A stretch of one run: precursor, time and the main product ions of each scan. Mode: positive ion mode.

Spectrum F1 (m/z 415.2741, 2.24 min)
```
(295.1918) 15
(313.2034) 88
(331.2140) 100
(345.2307) 6
(355.2159) 11
(355.2540) 5
(355.2802) 11
(373.2247) 18
(373.2603) 11
(415.2790) 64
```

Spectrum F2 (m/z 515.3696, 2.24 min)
```
(149.0174) 2
(195.1174) 6
(247.1640) 16
(265.1766) 25
(273.1815) 14
(291.1914) 8
(293.2151) 3
(313.2022) 10
(327.2194) 2
(331.2125) 18
(345.2289) 2
(349.2272) 2
(355.2576) 5
(357.2611) 2
(373.2242) 3
(373.2672) 10
(377.3256) 4
(379.2284) 2
(405.2654) 2
(415.2798) 22
(422.2360) 2
(422.3259) 3
(422.3806) 24
(422.4094) 2
(434.4308) 2
(455.2714) 3
(456.3094) 3
(515.3672) 100
```

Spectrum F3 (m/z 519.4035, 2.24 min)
```
(104.1047) 3
(146.9824) 3
(239.1607) 6
(247.1688) 13
(265.1765) 19
(273.1803) 8
(291.1913) 6
(303.2237) 6
(313.2120) 5
(321.2451) 3
(331.2139) 3
(359.2420) 4
(361.3101) 2
(369.2775) 2
(395.2773) 2
(415.2796) 7
(422.3809) 9
(459.1924) 10
(459.2415) 7
(460.2505) 23
(460.2795) 5
(501.3849) 5
(502.2227) 3
(515.2680) 3
(515.3174) 6
(515.3659) 54
(519.3994) 100
```

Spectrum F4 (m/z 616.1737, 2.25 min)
```
(335.2195) 4
(336.2213) 4
(337.2361) 16
(338.2375) 3
(515.3657) 2
(518.3224) 2
(555.2588) 3
(557.1642) 9
(562.4905) 4
(569.2258) 39
(569.4075) 4
(580.4922) 8
(581.5037) 3
(592.4296) 2
(598.4807) 2
(613.4738) 3
(613.5070) 2
(614.4861) 2
(616.1727) 100
```

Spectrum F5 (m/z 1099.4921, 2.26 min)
```
(503.2990) 4
(569.2264) 30
(716.5477) 28
(721.5022) 100
(1099.4976) 9
```

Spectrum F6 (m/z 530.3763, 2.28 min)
```
(104.1079) 2
(147.0196) 3
(175.0173) 2
(274.2718) 3
(321.0279) 16
(341.3045) 9
(347.3104) 2
(377.0897) 32
(433.1502) 13
(471.2896) 31
(489.2138) 29
(506.2423) 6
(506.3580) 10
(530.3713) 100
```

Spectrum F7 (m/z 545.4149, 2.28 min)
```
(341.3025) 16
(347.3094) 4
(377.0907) 12
(433.1497) 8
(471.2899) 57
(486.2680) 6
(489.2184) 16
(530.3706) 100
(545.4153) 71
```

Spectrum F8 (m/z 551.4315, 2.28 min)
```
(146.9820) 9
(341.3047) 36
(487.2785) 62
(534.2858) 8
(546.3513) 100
(551.4317) 5
```

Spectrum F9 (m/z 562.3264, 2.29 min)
```
(162.9541) 5
(313.2036) 3
(331.2126) 3
(341.3046) 5
(400.2066) 1
(487.2794) 14
(503.2498) 18
(534.2861) 5
(545.3173) 1
(546.3498) 24
(551.3185) 3
(551.4349) 4
(562.3249) 100
```

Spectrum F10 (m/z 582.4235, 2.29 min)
```
(184.0725) 37
(487.2814) 8
(503.2494) 24
(524.3694) 90
(546.3500) 14
(562.3251) 100
(565.4410) 5
(582.4210) 20
```

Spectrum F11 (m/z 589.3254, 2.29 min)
```
(59.0628) 16
(184.0735) 5
(503.2543) 2
(524.3687) 12
(531.2682) 1
(562.3284) 8
(572.4958) 1
(582.3646) 1
(582.4246) 3
(587.4323) 1
(587.4421) 1
(589.3254) 100
```

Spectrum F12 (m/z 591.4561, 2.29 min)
```
(59.0628) 4
(339.2484) 7
(574.4532) 5
(589.3229) 68
(589.4272) 96
(591.4554) 100
```

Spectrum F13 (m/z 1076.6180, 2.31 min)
```
(546.3516) 41
(617.1794) 20
(628.5035) 5
(633.4525) 56
(677.4783) 100
(677.5215) 4
(1076.6156) 14
```

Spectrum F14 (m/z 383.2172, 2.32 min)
```
(57.0720) 7
(81.0709) 4
(83.0505) 27
(119.0845) 47
(132.0913) 7
(133.0638) 5
(133.1002) 8
(135.0198) 7
(135.1116) 5
(147.0787) 9
(147.1154) 11
(151.0960) 100
(159.0218) 9
(161.1334) 6
(193.0388) 5
(195.0423) 7
(211.0491) 13
(215.0795) 9
(223.0501) 7
(267.1135) 11
(301.2108) 21
(323.1751) 11
(327.1347) 23
(333.2978) 70
(350.2585) 9
(350.3248) 56
```

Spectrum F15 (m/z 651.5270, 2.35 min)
```
(184.0723) 100
(185.0740) 10
(595.4810) 4
(606.1651) 5
(651.5258) 34
```

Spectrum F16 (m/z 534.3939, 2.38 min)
```
(125.0002) 12
(184.0735) 100
(341.3051) 12
(506.3590) 21
(524.3698) 28
(534.3881) 26
```

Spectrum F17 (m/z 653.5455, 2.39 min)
```
(59.0628) 18
(184.0741) 3
(259.1710) 2
(506.3531) 4
(524.3683) 18
(525.3713) 10
(525.3964) 4
(527.1318) 2
(559.4757) 5
(567.2209) 2
(577.3329) 3
(577.4788) 17
(580.2802) 3
(595.4875) 5
(618.4600) 2
(623.2889) 9
(636.3120) 2
(638.4909) 5
(640.2645) 5
(640.3115) 4
(640.3718) 4
(640.4144) 6
(640.4469) 18
(640.5139) 5
(640.5488) 44
(640.5878) 7
(653.5410) 100
```

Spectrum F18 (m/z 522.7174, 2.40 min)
```
(104.1074) 12
(124.9963) 6
(184.0711) 100
(403.2102) 13
(487.4072) 7
(504.3407) 31
(505.4225) 11
(520.6945) 7
```

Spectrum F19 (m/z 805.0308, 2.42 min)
```
(104.1069) 6
(184.0714) 1
(341.3019) 1
(506.2908) 2
(506.3596) 5
(513.8039) 1
(524.3691) 3
(538.3829) 2
(543.3431) 7
(543.8459) 3
(562.3167) 3
(622.3360) 25
(622.3996) 2
(802.4451) 1
(805.0252) 100
```

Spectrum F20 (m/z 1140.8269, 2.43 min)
```
(524.3710) 26
(546.3524) 100
(1047.7323) 62
(1140.8354) 73
```

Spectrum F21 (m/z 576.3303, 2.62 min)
```
(119.0853) 44
(133.0648) 9
(239.1479) 32
(263.1259) 10
(307.1141) 5
(397.1966) 13
(411.1782) 5
(413.3199) 6
(435.3670) 20
(452.3925) 42
(531.2711) 100
(576.3293) 60
```

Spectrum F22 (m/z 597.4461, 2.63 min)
```
(119.0853) 1
(239.1463) 2
(263.1277) 4
(299.2560) 2
(397.1993) 3
(411.1816) 2
(435.3655) 2
(452.3946) 4
(531.2730) 34
(537.2836) 2
(558.4614) 2
(561.4855) 5
(562.4870) 7
(576.3285) 16
(576.4670) 3
(579.4952) 7
(597.4464) 100
```

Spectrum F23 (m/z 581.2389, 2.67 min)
```
(147.1158) 1
(239.0473) 1
(263.1267) 1
(337.0226) 6
(393.0865) 5
(397.2008) 1
(411.1785) 1
(469.1179) 3
(525.1771) 18
(531.2727) 11
(557.4537) 2
(575.4641) 3
(579.3839) 1
(581.2402) 100
```

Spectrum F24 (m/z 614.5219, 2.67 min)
```
(97.1013) 5
(175.1463) 5
(245.2259) 16
(263.2358) 35
(279.2297) 9
(281.2460) 82
(299.2565) 100
(317.2666) 96
(337.0202) 5
(389.3394) 9
(393.0838) 5
(401.3425) 5
(403.3536) 16
(407.3829) 6
(469.1144) 6
(475.3815) 5
(521.4248) 5
(521.4409) 5
(525.1747) 12
(539.4401) 12
(557.4537) 88
(561.4850) 37
(575.4636) 58
(579.4961) 84
(581.2396) 59
(592.4521) 9
(592.4927) 10
(597.5059) 62
```

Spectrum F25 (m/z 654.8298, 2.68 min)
```
(337.0229) 8
(393.0853) 8
(469.1154) 5
(525.1776) 23
(526.1815) 10
(581.2391) 75
(582.2432) 36
(637.3011) 87
(638.3050) 100
```

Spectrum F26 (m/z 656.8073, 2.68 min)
```
(337.0235) 10
(393.0857) 9
(394.0891) 5
(469.1184) 5
(525.1784) 22
(526.1819) 19
(527.1832) 8
(581.2405) 44
(582.2441) 48
(583.2472) 38
(584.2490) 12
(637.3032) 50
(638.3061) 26
(639.3102) 100
(640.3127) 43
(654.3290) 5
```

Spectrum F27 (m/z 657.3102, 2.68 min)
```
(527.1826) 5
(528.1860) 5
(581.2402) 10
(582.2425) 6
(583.2478) 16
(584.2487) 27
(637.3024) 20
(638.3050) 15
(639.3084) 14
(640.3120) 100
```

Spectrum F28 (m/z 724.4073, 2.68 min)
```
(88.1134) 22
(525.1805) 1
(527.1866) 1
(528.1843) 2
(581.2399) 3
(582.2444) 2
(583.2444) 3
(584.2525) 9
(637.3041) 4
(638.3069) 2
(639.3085) 1
(640.3116) 14
(656.8104) 1
(657.3231) 2
(659.2878) 5
(660.2889) 3
(724.4062) 100
```

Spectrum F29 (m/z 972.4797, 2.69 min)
```
(581.2408) 15
(637.3015) 100
(638.3088) 28
(654.3289) 40
(655.3345) 9
(972.4803) 26
```

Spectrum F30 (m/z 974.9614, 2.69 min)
```
(581.2402) 18
(637.3034) 100
(638.3074) 21
(639.3082) 4
(654.3297) 11
(659.2847) 30
(660.2891) 5
(974.9590) 11
```

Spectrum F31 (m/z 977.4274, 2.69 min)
```
(581.2394) 6
(637.3020) 25
(638.3061) 8
(659.2850) 100
(660.2896) 16
(972.4779) 4
(974.9607) 21
(975.4614) 13
(977.4382) 15
```

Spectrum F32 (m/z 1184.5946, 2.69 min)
```
(531.2728) 100
(548.2993) 10
(637.3022) 8
(659.2844) 10
(974.9575) 7
(977.4369) 5
(977.9376) 4
(1184.5964) 46
```

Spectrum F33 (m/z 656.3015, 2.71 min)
```
(527.1847) 6
(582.2443) 9
(583.2476) 32
(637.3025) 4
(638.3061) 5
(639.3088) 100
```

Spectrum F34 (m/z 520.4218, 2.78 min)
```
(184.0722) 17
(223.1676) 10
(239.1602) 15
(240.1629) 8
(251.2012) 9
(279.2319) 23
(319.2982) 4
(336.3246) 5
(354.2696) 7
(354.3361) 8
(377.0960) 7
(391.2821) 6
(433.1587) 8
(461.2468) 4
(467.3899) 21
(485.3957) 21
(502.3292) 7
(503.2338) 14
(503.4075) 100
```

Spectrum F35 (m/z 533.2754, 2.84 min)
```
(119.0856) 34
(120.0887) 15
(133.0647) 9
(263.1268) 12
(397.2037) 8
(411.1816) 5
(531.2729) 100
(533.2784) 72
```

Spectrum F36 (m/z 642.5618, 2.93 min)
```
(133.0861) 1
(159.0799) 2
(161.1320) 1
(184.0727) 2
(245.2262) 4
(263.2365) 8
(281.2469) 14
(299.2575) 24
(317.2691) 17
(326.3073) 1
(361.2306) 2
(362.2350) 1
(483.1947) 2
(521.3751) 1
(522.3817) 1
(539.2542) 12
(539.3888) 15
(560.3696) 1
(561.4882) 2
(579.4943) 4
(597.4996) 2
(625.2693) 2
(625.4861) 8
(640.5029) 1
(642.5645) 100
```

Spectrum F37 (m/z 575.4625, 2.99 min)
```
(119.0846) 11
(223.0500) 4
(263.1249) 4
(271.2045) 5
(279.1134) 8
(321.0276) 8
(335.1749) 15
(357.0642) 4
(373.0998) 4
(377.0888) 19
(397.2000) 5
(433.1516) 100
(531.2710) 34
(539.2527) 32
(539.4414) 7
(557.4543) 26
(575.4617) 100
```

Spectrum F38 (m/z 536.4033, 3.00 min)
```
(104.1059) 8
(184.0727) 16
(443.3798) 3
(478.3238) 5
(496.3367) 47
(496.4167) 9
(536.4043) 100
```

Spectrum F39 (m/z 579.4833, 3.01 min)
```
(59.0621) 7
(119.0848) 8
(120.0895) 8
(184.0738) 8
(496.3393) 20
(533.2682) 8
(534.2847) 32
(536.4032) 100
(561.4828) 7
(579.4886) 38
```

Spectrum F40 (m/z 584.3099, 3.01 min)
```
(159.0780) 34
(185.0990) 4
(231.0738) 9
(299.2677) 5
(371.2449) 11
(373.1053) 6
(478.3119) 6
(483.1884) 7
(496.3303) 10
(496.3524) 4
(533.2838) 6
(534.2751) 34
(536.4048) 70
(539.2507) 87
(543.4772) 12
(561.4739) 21
(561.4992) 5
(567.4568) 16
(579.3083) 13
(579.3416) 23
(579.3678) 5
(579.4268) 9
(579.4578) 9
(579.4771) 12
(579.5014) 20
(584.3083) 100
```

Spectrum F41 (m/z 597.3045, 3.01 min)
```
(59.0630) 24
(159.0807) 24
(253.1156) 14
(281.2438) 12
(317.2681) 11
(371.2476) 11
(403.2046) 11
(455.1284) 20
(496.3432) 10
(534.2958) 13
(534.4526) 28
(536.4028) 27
(539.2448) 34
(539.2681) 16
(544.4788) 15
(549.4464) 12
(561.4907) 38
(562.4902) 53
(567.4570) 8
(579.4374) 10
(579.4954) 55
(580.5012) 17
(584.1878) 28
(584.2079) 16
(584.2444) 16
(584.3098) 73
(584.4372) 10
(597.3039) 100
```

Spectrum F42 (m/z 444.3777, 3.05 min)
```
(59.0622) 28
(311.2928) 100
(400.3743) 69
(444.3748) 14
```

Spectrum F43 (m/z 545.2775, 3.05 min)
```
(165.0306) 4
(183.0405) 18
(229.0013) 35
(379.1078) 9
(397.1967) 5
(435.1666) 100
(531.2711) 65
(537.2772) 4
(537.4142) 10
(545.2773) 34
```

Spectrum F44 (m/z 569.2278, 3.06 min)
```
(165.0290) 2
(183.0411) 10
(229.0034) 20
(379.0993) 3
(435.1697) 44
(531.2696) 14
(534.4584) 5
(545.2784) 14
(545.4111) 6
(545.4536) 3
(552.4617) 4
(569.2267) 100
```

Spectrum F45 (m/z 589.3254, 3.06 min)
```
(59.0627) 42
(119.0850) 2
(263.1277) 4
(397.1973) 4
(411.1773) 3
(531.2714) 44
(576.3284) 12
(589.3237) 100
```

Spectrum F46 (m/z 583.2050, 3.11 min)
```
(223.0610) 5
(225.0429) 4
(285.0105) 6
(299.0599) 7
(355.0694) 18
(371.0987) 25
(553.2540) 12
(554.1687) 7
(554.2564) 100
(583.2093) 7
```

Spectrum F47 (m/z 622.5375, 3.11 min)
```
(184.0728) 6
(219.1752) 8
(265.2195) 5
(279.2278) 11
(283.2664) 5
(342.2758) 4
(371.0941) 7
(405.3719) 11
(435.3518) 10
(449.3563) 5
(477.3893) 8
(523.4469) 5
(541.4525) 13
(553.2502) 17
(554.1736) 7
(554.2578) 87
(559.4663) 100
(559.4949) 6
(563.2208) 5
(565.4739) 5
(577.4796) 52
(583.2010) 6
(583.2411) 21
(583.2778) 24
(583.3743) 12
(583.4861) 55
(587.4936) 6
(587.5249) 7
```

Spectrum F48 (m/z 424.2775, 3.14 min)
```
(323.2239) 13
(341.2350) 84
(359.2458) 58
(367.2808) 100
(383.2473) 9
(383.2792) 5
(401.2558) 6
(424.2768) 10
```

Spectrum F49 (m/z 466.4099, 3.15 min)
```
(89.0594) 5
(133.0858) 10
(239.1494) 13
(324.2307) 4
(341.2375) 10
(342.2404) 16
(359.2455) 7
(360.2504) 13
(384.2485) 4
(391.2816) 6
(402.2654) 4
(405.2273) 4
(406.2328) 16
(424.2397) 13
(431.2628) 6
(431.3490) 10
(436.3423) 5
(449.2735) 13
(449.3802) 100
(466.4051) 88
```

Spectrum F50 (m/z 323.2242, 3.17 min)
```
(56.9666) 13
(72.9583) 1
(171.0649) 2
(222.7998) 5
(222.9062) 7
(227.1828) 15
(249.0007) 3
(323.2260) 100
```

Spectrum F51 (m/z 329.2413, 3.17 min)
```
(98.9885) 4
(270.1475) 10
(327.0801) 11
(327.2106) 7
(327.2879) 65
(329.2403) 100
```

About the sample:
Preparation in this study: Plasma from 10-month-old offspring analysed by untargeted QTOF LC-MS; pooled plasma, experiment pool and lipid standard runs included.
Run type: pooled QC
Dataset: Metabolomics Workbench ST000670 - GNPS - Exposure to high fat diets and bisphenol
